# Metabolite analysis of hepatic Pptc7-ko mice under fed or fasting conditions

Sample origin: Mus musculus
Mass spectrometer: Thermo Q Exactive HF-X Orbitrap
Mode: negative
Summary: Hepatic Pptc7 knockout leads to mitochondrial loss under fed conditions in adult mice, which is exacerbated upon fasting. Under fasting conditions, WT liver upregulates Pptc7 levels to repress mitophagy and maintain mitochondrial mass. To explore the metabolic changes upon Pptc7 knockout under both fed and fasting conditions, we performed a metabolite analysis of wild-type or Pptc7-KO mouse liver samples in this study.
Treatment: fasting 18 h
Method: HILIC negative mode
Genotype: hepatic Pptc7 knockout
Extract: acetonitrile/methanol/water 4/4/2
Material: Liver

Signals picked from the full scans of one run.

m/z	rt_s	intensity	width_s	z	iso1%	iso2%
120.0373	522	1.4e6	24	-	-	-
119.9459	522	1.3e6	6	-	-	-
199.0370	524	3.9e6	6	1	7	-
141.0468	525	9.2e5	8	-	-	-
140.9858	527	1.1e6	12	-	-	-
184.0094	527	8.5e5	63	-	-	-
148.9692	528	1.3e6	62	-	-	-
230.0463	532	1.5e6	6	-	-	-
140.9070	533	2.3e6	17	1	4	-
141.1233	533	1.8e6	15	1	5	-
146.8490	533	1.2e6	15	-	-	-
147.0791	533	9.8e5	15	-	-	-
244.0669	533	6.3e5	12	-	-	-
199.0370	533	2.2e6	4	1	9	-
116.0244	533	2.1e6	10	-	-	-
181.0709	533	1.6e6	14	-	-	-
234.9753	533	1.4e6	57	-	-	-
99.0077	533	9.9e5	9	-	-	-
160.0606	533	8.3e5	5	-	-	-
85.0033	534	1.1e6	17	-	-	-
129.0183	535	1.2e6	23	1	7	-
456.9949	536	6.6e5	29	-	-	-
365.0311	536	5.9e5	42	-	-	-
120.0373	538	1.5e6	13	-	-	-
141.0467	539	8.9e5	11	-	-	-
141.9793	539	1.8e6	5	-	-	-
305.0227	539	1.7e6	52	-	-	-
75.0076	539	1.3e6	4	-	-	-
116.0342	539	7.2e5	8	-	-	-
224.9616	540	4.1e6	4	-	-	-
99.0077	540	9.3e5	4	-	-	-
95.9335	540	6.1e5	5	-	-	-
68.0131	542	1.2e6	70	-	-	-
129.0183	542	1.2e6	6	-	-	-
114.9352	542	7.3e5	5	-	-	-
99.0077	543	9.0e5	2	-	-	-
116.0343	543	3.6e6	4	1	5	-
74.0237	543	6.3e5	7	-	-	-
140.9865	544	1.1e6	14	-	-	-
113.0233	545	8.1e5	4	-	-	-
203.0224	545	3.2e6	59	-	-	-
283.0282	545	2.6e6	55	-	-	-
202.0257	545	2.5e6	56	-	-	-
381.0089	545	1.5e6	38	1	13	-
84.9501	546	1.2e6	4	-	-	-
116.9714	547	8.9e5	37	-	-	-
158.9880	547	7.5e5	88	-	-	-
146.0812	548	7.4e5	5	-	-	-
116.0244	548	2.0e6	6	-	-	-
374.9918	548	2.0e6	45	-	-	-
101.0233	548	1.2e6	5	-	-	-
174.9916	548	1.0e6	66	-	-	-
219.9770	548	7.6e5	61	-	-	-
359.0144	549	1.4e6	52	-	-	-
136.9902	549	1.2e6	97	-	-	-
220.9953	549	1.2e6	60	-	-	-
140.9851	549	1.0e6	7	-	-	-
116.0343	550	2.6e6	3	1	6	-
140.9859	552	1.0e6	4	-	-	-
85.0033	553	1.1e6	34	-	-	-
103.0390	553	2.7e6	25	-	-	-
84.9501	553	1.8e6	27	-	-	-
75.0077	553	1.7e6	7	-	-	-
99.0077	553	9.6e5	4	-	-	-
356.0635	553	6.0e5	7	1	16	-
198.0741	554	4.7e6	6	1	7	-
274.0607	554	2.8e6	6	-	-	-
258.0830	554	1.3e6	5	1	16	15
212.0590	554	8.0e5	6	-	-	-
296.1347	554	2.2e6	5	1	14	-
102.0550	554	6.4e5	6	-	-	-
141.0472	555	7.5e5	10	-	-	-
90.0267	555	6.9e5	50	-	-	-
141.1266	555	6.1e5	5	-	-	-
238.0928	555	3.2e6	30	1	10	-
98.0237	555	7.8e5	5	-	-	-
231.0230	555	7.3e5	4	-	-	-
326.1091	555	6.7e5	3	-	-	-
152.9949	557	2.0e6	4	-	-	-
71.0127	557	4.0e6	17	1	5	-
99.0077	557	8.5e5	5	-	-	-
378.2409	558	6.2e5	5	1	21	-
180.0587	559	7.7e5	14	-	-	-
101.0234	560	3.4e6	19	1	6	-
131.0340	560	7.5e5	20	-	-	-
222.1341	560	3.9e6	7	1	9	-
161.0446	560	3.7e6	17	1	7	-
143.0339	560	2.2e6	16	1	8	-
116.0244	560	1.8e6	13	-	-	-
85.0284	560	1.2e6	15	-	-	-
87.0077	560	1.1e6	28	-	-	-
141.0471	560	7.8e5	6	-	-	-
221.0661	561	2.7e6	5	1	9	-
146.0449	563	3.5e6	3	1	6	-
262.0694	564	1.4e6	5	1	10	-
152.9949	564	1.2e6	3	-	-	-
99.0077	565	1.1e6	12	-	-	-
140.9856	567	8.9e5	7	-	-	-
221.0660	567	2.7e6	3	-	-	-
129.0183	567	1.0e6	25	-	-	-
